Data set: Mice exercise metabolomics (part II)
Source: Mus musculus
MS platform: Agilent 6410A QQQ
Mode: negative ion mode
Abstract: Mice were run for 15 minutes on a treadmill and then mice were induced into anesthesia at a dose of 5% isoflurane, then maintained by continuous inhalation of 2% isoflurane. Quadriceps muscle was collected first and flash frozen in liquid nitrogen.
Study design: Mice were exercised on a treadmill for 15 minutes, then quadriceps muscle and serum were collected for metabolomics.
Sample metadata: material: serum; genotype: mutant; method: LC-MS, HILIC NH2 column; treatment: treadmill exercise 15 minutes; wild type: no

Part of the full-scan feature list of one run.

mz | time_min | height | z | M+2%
314.907 | 21.82 | 1.5e3 | - | -
255.828 | 21.82 | 1.2e3 | - | -
219.848 | 21.82 | 9.0e2 | - | -
325.019 | 21.83 | 9.7e2 | - | -
260.922 | 21.85 | 1.0e3 | - | -
233.932 | 21.87 | 3.4e3 | - | -
487.286 | 21.87 | 1.3e3 | - | -
208.074 | 21.88 | 1.1e3 | - | -
442.871 | 21.88 | 7.7e2 | - | -
312.910 | 21.90 | 3.4e3 | - | -
195.815 | 21.90 | 1.5e3 | - | -
197.810 | 21.92 | 1.8e3 | - | -
257.821 | 21.92 | 1.3e3 | - | -
958.974 | 21.92 | 1.1e3 | - | -
249.043 | 21.93 | 1.4e3 | - | -
259.924 | 21.93 | 1.3e3 | - | -
332.921 | 21.93 | 1.1e3 | - | -
261.060 | 21.93 | 7.9e2 | - | -
325.026 | 21.93 | 7.8e2 | - | -
136.939 | 21.95 | 2.6e3 | - | -
160.844 | 21.95 | 1.6e3 | - | -
198.957 | 21.95 | 1.1e3 | - | -
306.084 | 21.97 | 2.5e3 | - | -
174.959 | 21.97 | 2.0e3 | - | -
285.101 | 21.97 | 7.7e2 | - | -
209.942 | 21.98 | 1.5e3 | - | -
297.829 | 21.98 | 1.2e3 | - | -
257.825 | 21.98 | 1.1e3 | - | -
313.916 | 21.98 | 9.7e2 | - | -
292.894 | 22.00 | 2.9e3 | 1 | -
272.885 | 22.00 | 1.3e3 | - | -
197.814 | 22.02 | 2.1e3 | - | -
209.935 | 22.02 | 1.4e3 | - | -
196.912 | 22.03 | 1.2e3 | - | -
157.129 | 22.03 | 9.8e2 | - | -
299.826 | 22.03 | 8.1e2 | - | -
162.846 | 22.05 | 1.3e3 | - | -
314.911 | 22.07 | 1.7e3 | - | -
247.049 | 22.08 | 2.6e3 | - | -
191.026 | 22.08 | 1.8e3 | - | -
370.871 | 22.08 | 8.1e2 | - | -
372.974 | 22.10 | 1.1e3 | - | -
249.041 | 22.12 | 1.5e3 | - | -
198.956 | 22.12 | 9.8e2 | - | -
174.956 | 22.13 | 2.7e3 | - | -
116.966 | 22.13 | 8.4e2 | - | -
396.869 | 22.15 | 2.3e3 | - | -
256.242 | 22.15 | 8.3e2 | - | -
290.906 | 22.17 | 8.3e2 | - | -
276.933 | 22.18 | 9.5e2 | - | -
157.125 | 22.18 | 8.0e2 | - | -
312.910 | 22.20 | 3.5e3 | - | -
372.972 | 22.20 | 1.2e3 | - | -
332.917 | 22.20 | 1.1e3 | - | -
261.060 | 22.20 | 9.5e2 | - | -
248.975 | 22.22 | 1.2e3 | - | -
199.810 | 22.22 | 1.1e3 | - | -
440.877 | 22.23 | 1.3e3 | - | -
299.822 | 22.23 | 8.9e2 | - | -
283.268 | 22.25 | 1.4e3 | - | -
234.926 | 22.27 | 3.0e3 | - | -
173.961 | 22.27 | 1.9e3 | - | -
155.952 | 22.27 | 1.2e3 | - | -
257.825 | 22.27 | 9.5e2 | - | -
310.903 | 22.28 | 1.8e3 | - | -
162.842 | 22.28 | 1.3e3 | - | -
442.871 | 22.28 | 8.9e2 | - | -
274.886 | 22.32 | 9.0e2 | - | -
287.915 | 22.33 | 2.1e3 | - | -
325.021 | 22.33 | 9.4e2 | - | -
219.849 | 22.33 | 9.4e2 | - | -
310.906 | 22.35 | 1.7e3 | - | -
440.874 | 22.35 | 1.5e3 | - | -
257.928 | 22.37 | 1.8e3 | - | -
198.959 | 22.37 | 1.1e3 | - | -
247.046 | 22.38 | 2.8e3 | - | -
330.924 | 22.38 | 2.2e3 | - | -
197.812 | 22.38 | 1.7e3 | - | -
214.917 | 22.38 | 1.5e3 | - | -
313.911 | 22.38 | 9.2e2 | - | -
174.958 | 22.40 | 2.1e3 | - | -
335.903 | 22.40 | 1.5e3 | - | -
338.899 | 22.40 | 1.2e3 | - | -
160.847 | 22.42 | 1.2e3 | - | -
176.048 | 22.43 | 1.2e3 | - | -
311.913 | 22.47 | 1.3e3 | - | -
259.922 | 22.48 | 1.5e3 | - | -
289.910 | 22.48 | 7.8e2 | - | -
157.126 | 22.50 | 1.3e3 | - | -
380.907 | 22.50 | 9.2e2 | - | -
196.907 | 22.52 | 1.4e3 | - | -
331.922 | 22.52 | 8.1e2 | - | -
193.060 | 22.53 | 9.2e2 | - | -
318.892 | 22.53 | 8.4e2 | - | -
396.869 | 22.55 | 2.3e3 | 1 | -
314.910 | 22.55 | 1.8e3 | - | -
338.905 | 22.55 | 1.3e3 | - | -
248.979 | 22.55 | 1.0e3 | - | -
366.894 | 22.57 | 1.3e3 | - | -
297.831 | 22.58 | 1.2e3 | - | -
274.886 | 22.60 | 1.0e3 | - | -
234.927 | 22.62 | 3.0e3 | - | -
194.916 | 22.62 | 1.1e3 | - | -
157.128 | 22.62 | 1.1e3 | - | -
214.921 | 22.63 | 1.5e3 | - | -
312.915 | 22.65 | 3.4e3 | - | -
285.105 | 22.65 | 9.0e2 | - | -
260.928 | 22.65 | 8.5e2 | - | -
299.828 | 22.67 | 8.8e2 | - | -
261.065 | 22.67 | 8.1e2 | - | -
338.900 | 22.70 | 1.2e3 | - | -
503.284 | 22.70 | 8.2e2 | - | -
233.931 | 22.72 | 2.8e3 | - | -
191.027 | 22.72 | 1.7e3 | - | -
194.912 | 22.72 | 1.7e3 | - | -
198.961 | 22.72 | 9.4e2 | - | -
230.918 | 22.72 | 8.2e2 | - | -
414.880 | 22.73 | 8.4e2 | - | -
176.049 | 22.75 | 1.1e3 | - | -
274.885 | 22.75 | 9.0e2 | - | -
292.896 | 22.77 | 2.6e3 | - | -
255.235 | 22.77 | 2.6e3 | - | -
396.867 | 22.78 | 2.8e3 | - | -
337.904 | 22.78 | 1.7e3 | - | -
440.879 | 22.78 | 1.2e3 | - | -
157.131 | 22.78 | 1.2e3 | - | -
257.824 | 22.78 | 9.8e2 | - | -
276.939 | 22.78 | 9.6e2 | - | -
199.810 | 22.78 | 8.5e2 | - | -
372.975 | 22.80 | 1.3e3 | - | -
503.283 | 22.80 | 8.1e2 | - | -
380.911 | 22.80 | 7.7e2 | - | -
306.079 | 22.82 | 2.2e3 | - | -
366.891 | 22.82 | 1.2e3 | - | -
157.126 | 22.82 | 1.0e3 | - | -
257.928 | 22.83 | 1.9e3 | - | -
310.904 | 22.83 | 1.6e3 | - | -
1040.038 | 22.83 | 8.9e2 | - | -
136.943 | 22.85 | 2.6e3 | - | -
132.940 | 22.85 | 8.6e2 | - | -
162.841 | 22.87 | 1.4e3 | - | -
177.044 | 22.87 | 7.7e2 | - | -
197.811 | 22.88 | 1.6e3 | - | -
338.900 | 22.88 | 1.3e3 | - | -
397.869 | 22.88 | 8.5e2 | - | -
397.865 | 22.90 | 8.0e2 | - | -
292.892 | 22.92 | 2.4e3 | 1 | -
156.947 | 22.92 | 1.1e3 | - | -
370.872 | 22.92 | 8.3e2 | - | -
335.906 | 22.93 | 1.6e3 | - | -
196.907 | 22.93 | 1.1e3 | - | -
487.283 | 22.93 | 1.1e3 | - | -
261.059 | 22.93 | 9.8e2 | - | -
967.003 | 22.95 | 1.7e3 | - | -
276.933 | 22.95 | 1.2e3 | - | -
138.946 | 22.95 | 8.3e2 | - | -
259.923 | 22.97 | 1.6e3 | - | -
337.900 | 22.98 | 1.8e3 | - | -
255.829 | 22.98 | 9.7e2 | - | -
398.867 | 22.98 | 7.7e2 | - | -
287.915 | 23.00 | 1.8e3 | - | -
198.956 | 23.00 | 1.1e3 | - | -
347.046 | 23.00 | 8.5e2 | - | -
313.911 | 23.02 | 1.2e3 | - | -
331.921 | 23.02 | 8.9e2 | - | -
155.949 | 23.03 | 1.2e3 | - | -
257.824 | 23.03 | 1.0e3 | - | -
395.873 | 23.03 | 9.0e2 | - | -
59.016 | 23.03 | 8.7e2 | - | -
209.937 | 23.05 | 1.5e3 | - | -
299.823 | 23.05 | 9.7e2 | - | -
285.101 | 23.05 | 9.3e2 | - | -
380.906 | 23.05 | 8.1e2 | - | -
283.267 | 23.07 | 1.5e3 | - | -
160.844 | 23.07 | 1.3e3 | - | -
372.972 | 23.07 | 1.2e3 | - | -
518.851 | 23.07 | 9.2e2 | - | -
132.942 | 23.07 | 8.3e2 | - | -
440.873 | 23.08 | 1.4e3 | - | -
414.873 | 23.08 | 8.7e2 | - | -
234.925 | 23.10 | 2.8e3 | - | -
233.927 | 23.12 | 3.4e3 | - | -
310.906 | 23.12 | 1.8e3 | - | -
191.023 | 23.12 | 1.8e3 | - | -
331.925 | 23.12 | 9.4e2 | - | -
289.908 | 23.12 | 8.1e2 | - | -
314.908 | 23.13 | 1.9e3 | - | -
116.964 | 23.13 | 8.5e2 | - | -
364.892 | 23.15 | 2.4e3 | - | -
194.910 | 23.15 | 1.5e3 | - | -
958.972 | 23.15 | 1.3e3 | - | -
474.845 | 23.15 | 1.1e3 | - | -
173.959 | 23.18 | 2.3e3 | - | -
982.997 | 23.18 | 1.6e3 | - | -
311.913 | 23.18 | 1.4e3 | - | -
260.921 | 23.18 | 1.1e3 | - | -
136.939 | 23.20 | 3.1e3 | - | -
174.956 | 23.20 | 2.3e3 | - | -
442.872 | 23.38 | 8.9e2 | - | -
352.861 | 23.38 | 8.5e2 | - | -
257.821 | 23.38 | 8.5e2 | - | -
162.842 | 23.40 | 1.3e3 | - | -
313.911 | 23.40 | 1.2e3 | - | -
397.867 | 23.40 | 1.1e3 | - | -
248.975 | 23.40 | 9.2e2 | - | -
370.873 | 23.40 | 8.9e2 | - | -
293.896 | 23.40 | 8.6e2 | - | -
155.951 | 23.42 | 1.3e3 | - | -
289.910 | 23.42 | 1.0e3 | - | -
272.885 | 23.43 | 1.4e3 | - | -
246.888 | 23.43 | 8.4e2 | - | -
503.277 | 23.43 | 7.8e2 | - | -
331.920 | 23.45 | 8.4e2 | - | -
287.914 | 23.47 | 2.0e3 | - | -
197.810 | 23.47 | 1.7e3 | - | -
274.884 | 23.47 | 1.1e3 | - | -
297.828 | 23.48 | 1.1e3 | - | -
156.949 | 23.48 | 1.1e3 | - | -
248.978 | 23.48 | 1.1e3 | - | -
174.957 | 23.50 | 2.3e3 | - | -
257.824 | 23.50 | 8.7e2 | - | -
329.924 | 23.52 | 8.3e2 | - | -
289.915 | 23.52 | 8.0e2 | - | -
299.823 | 23.55 | 9.1e2 | - | -
331.924 | 23.55 | 8.9e2 | - | -
329.927 | 23.55 | 8.0e2 | - | -
274.887 | 23.57 | 8.2e2 | - | -
272.887 | 23.58 | 1.3e3 | - | -
290.909 | 23.58 | 8.4e2 | - | -
230.920 | 23.58 | 7.9e2 | - | -
366.888 | 23.60 | 1.2e3 | - | -
193.056 | 23.60 | 9.5e2 | - | -
157.126 | 23.67 | 1.1e3 | - | -
198.957 | 23.67 | 1.1e3 | - | -
290.906 | 23.67 | 9.1e2 | - | -
456.835 | 23.67 | 7.9e2 | - | -
209.937 | 23.68 | 1.3e3 | - | -
297.824 | 23.68 | 1.0e3 | - | -
347.042 | 23.68 | 7.7e2 | - | -
310.905 | 23.70 | 2.2e3 | - | -
283.265 | 23.70 | 1.4e3 | 1 | -
116.965 | 23.70 | 1.0e3 | - | -
194.909 | 23.72 | 1.0e3 | - | -
248.974 | 23.73 | 1.3e3 | - | -
261.060 | 23.73 | 1.0e3 | - | -
211.933 | 23.73 | 8.1e2 | - | -
233.927 | 23.75 | 3.2e3 | - | -
558.066 | 23.75 | 9.4e2 | - | -
439.877 | 23.75 | 8.5e2 | - | -
332.918 | 23.77 | 1.6e3 | - | -
983.003 | 23.77 | 1.5e3 | 1 | -
156.947 | 23.77 | 1.3e3 | - | -
806.987 | 23.77 | 9.1e2 | - | -
186.978 | 23.77 | 8.3e2 | - | -
191.023 | 23.78 | 1.4e3 | - | -
442.872 | 23.78 | 9.3e2 | - | -
352.859 | 23.78 | 7.8e2 | - | -
260.922 | 23.80 | 1.1e3 | - | -
380.908 | 23.80 | 9.4e2 | - | -
306.080 | 23.82 | 1.8e3 | - | -
196.909 | 23.82 | 1.5e3 | - | -
283.270 | 23.83 | 1.2e3 | - | -
116.968 | 23.83 | 9.6e2 | - | -
318.890 | 23.83 | 8.1e2 | - | -
257.825 | 23.85 | 8.5e2 | - | -
255.239 | 23.87 | 2.5e3 | - | -
255.825 | 23.87 | 1.0e3 | - | -
259.924 | 23.88 | 1.7e3 | - | -
214.917 | 23.88 | 1.6e3 | - | -
157.128 | 23.88 | 1.2e3 | - | -
329.930 | 23.88 | 8.0e2 | - | -
247.046 | 23.90 | 3.0e3 | - | -
176.051 | 23.90 | 1.2e3 | - | -
329.924 | 23.90 | 8.5e2 | - | -
338.900 | 23.92 | 1.5e3 | - | -
156.952 | 23.93 | 9.3e2 | - | -
174.959 | 23.95 | 2.5e3 | - | -
325.022 | 23.95 | 8.7e2 | - | -
219.848 | 23.95 | 8.0e2 | - | -
442.867 | 23.95 | 7.7e2 | - | -
366.891 | 23.97 | 1.4e3 | - | -
160.845 | 23.97 | 1.3e3 | - | -
198.960 | 23.97 | 1.0e3 | - | -
208.077 | 23.97 | 9.8e2 | - | -
395.871 | 23.97 | 9.4e2 | - | -
372.976 | 23.98 | 1.0e3 | - | -
194.938 | 23.98 | 9.5e2 | - | -
173.961 | 24.00 | 2.7e3 | - | -
162.842 | 24.02 | 1.1e3 | - | -
331.922 | 24.02 | 9.3e2 | - | -
292.895 | 24.03 | 2.8e3 | - | -
196.905 | 24.08 | 1.2e3 | - | -
198.956 | 24.08 | 9.7e2 | - | -
194.912 | 24.10 | 1.2e3 | - | -
116.964 | 24.10 | 1.0e3 | - | -
285.102 | 24.10 | 1.0e3 | - | -
156.948 | 24.10 | 9.9e2 | - | -
261.057 | 24.10 | 8.2e2 | - | -
249.040 | 24.12 | 1.6e3 | - | -
155.948 | 24.12 | 1.3e3 | - | -
558.067 | 24.12 | 1.1e3 | - | -
194.908 | 24.12 | 1.0e3 | - | -
272.885 | 24.13 | 1.5e3 | - | -
194.940 | 24.13 | 1.1e3 | - | -
370.871 | 24.13 | 9.5e2 | - | -
414.877 | 24.13 | 9.2e2 | - | -
441.870 | 24.13 | 8.4e2 | - | -
318.890 | 24.13 | 8.0e2 | - | -
474.845 | 24.15 | 1.6e3 | 1 | -
132.940 | 24.15 | 7.8e2 | - | -
310.902 | 24.17 | 1.9e3 | - | -
209.936 | 24.17 | 1.7e3 | - | -
197.813 | 24.18 | 1.5e3 | - | -
157.129 | 24.18 | 1.2e3 | - | -
274.884 | 24.18 | 1.0e3 | - | -
347.041 | 24.18 | 9.0e2 | - | -
152.941 | 24.18 | 8.1e2 | - | -
330.922 | 24.20 | 3.3e3 | - | -
276.936 | 24.20 | 1.3e3 | - | -
283.266 | 24.22 | 1.5e3 | 1 | -
197.810 | 24.22 | 1.5e3 | - | -
487.284 | 24.22 | 8.5e2 | - | -
230.917 | 24.22 | 7.9e2 | - | -
257.821 | 24.25 | 8.9e2 | - | -
214.918 | 24.28 | 1.7e3 | - | -
325.023 | 24.28 | 8.8e2 | - | -
299.822 | 24.30 | 8.7e2 | - | -
398.866 | 24.30 | 8.0e2 | - | -
396.868 | 24.32 | 3.2e3 | - | -
261.058 | 24.32 | 1.1e3 | - | -
143.111 | 24.32 | 8.6e2 | - | -
366.889 | 24.33 | 1.2e3 | - | -
335.906 | 24.35 | 1.9e3 | - | -
366.895 | 24.35 | 1.1e3 | - | -
248.976 | 24.35 | 9.8e2 | - | -
261.062 | 24.38 | 9.7e2 | - | -
257.824 | 24.38 | 9.3e2 | - | -
174.959 | 24.42 | 2.6e3 | - | -
255.828 | 24.42 | 8.3e2 | - | -
380.911 | 24.42 | 8.0e2 | - | -
338.899 | 24.45 | 1.5e3 | - | -
274.885 | 24.45 | 1.3e3 | - | -
329.925 | 24.45 | 9.1e2 | - | -
289.913 | 24.45 | 8.6e2 | - | -
255.825 | 24.47 | 1.0e3 | - | -
290.910 | 24.47 | 8.0e2 | - | -
366.892 | 24.48 | 1.4e3 | - | -
260.924 | 24.48 | 1.2e3 | - | -
194.937 | 24.48 | 8.8e2 | - | -
332.917 | 24.50 | 1.4e3 | - | -
395.868 | 24.50 | 9.1e2 | - | -
806.984 | 24.50 | 7.7e2 | - | -
518.852 | 24.52 | 1.1e3 | - | -
311.912 | 24.57 | 1.5e3 | - | -
59.017 | 24.57 | 9.3e2 | - | -
439.879 | 24.57 | 9.3e2 | - | -
534.810 | 24.57 | 7.8e2 | - | -
233.926 | 24.60 | 3.3e3 | - | -
174.956 | 24.60 | 2.3e3 | - | -
287.915 | 24.60 | 1.8e3 | - | -
313.916 | 24.62 | 1.5e3 | - | -
198.957 | 24.62 | 1.1e3 | - | -
193.060 | 24.62 | 7.8e2 | - | -
364.892 | 24.65 | 2.5e3 | - | -
197.811 | 24.67 | 1.6e3 | - | -
196.906 | 24.67 | 1.1e3 | - | -
439.875 | 24.67 | 1.1e3 | - | -
157.125 | 24.68 | 1.1e3 | - | -
372.978 | 24.68 | 9.8e2 | - | -
352.862 | 24.68 | 8.5e2 | - | -
234.925 | 24.72 | 3.4e3 | - | -
208.075 | 24.72 | 1.2e3 | - | -
331.922 | 24.72 | 1.1e3 | - | -
313.911 | 24.72 | 1.0e3 | - | -
260.926 | 24.73 | 1.1e3 | - | -
310.905 | 24.75 | 2.1e3 | - | -
414.874 | 24.75 | 9.1e2 | - | -
155.951 | 24.77 | 1.5e3 | - | -
194.910 | 24.77 | 9.8e2 | - | -
194.943 | 24.77 | 8.4e2 | - | -
398.869 | 24.77 | 8.0e2 | - | -
136.940 | 24.78 | 3.4e3 | 1 | 15
257.929 | 24.78 | 2.1e3 | - | -
209.939 | 24.78 | 1.8e3 | - | -
197.814 | 24.78 | 1.4e3 | - | -
198.961 | 24.78 | 1.0e3 | - | -
186.975 | 24.78 | 7.7e2 | - | -
283.271 | 24.80 | 1.2e3 | - | -
274.887 | 24.80 | 9.5e2 | - | -
199.808 | 24.80 | 8.8e2 | - | -
329.928 | 24.80 | 8.4e2 | - | -
230.920 | 24.80 | 8.4e2 | - | -
456.833 | 24.80 | 8.0e2 | - | -
156.950 | 24.82 | 1.4e3 | - | -
248.978 | 24.82 | 1.3e3 | - | -
297.827 | 24.85 | 1.2e3 | - | -
157.128 | 24.85 | 8.9e2 | - | -
191.025 | 24.85 | 8.5e2 | - | -
233.929 | 24.87 | 3.4e3 | - | -
197.810 | 24.87 | 1.8e3 | - | -
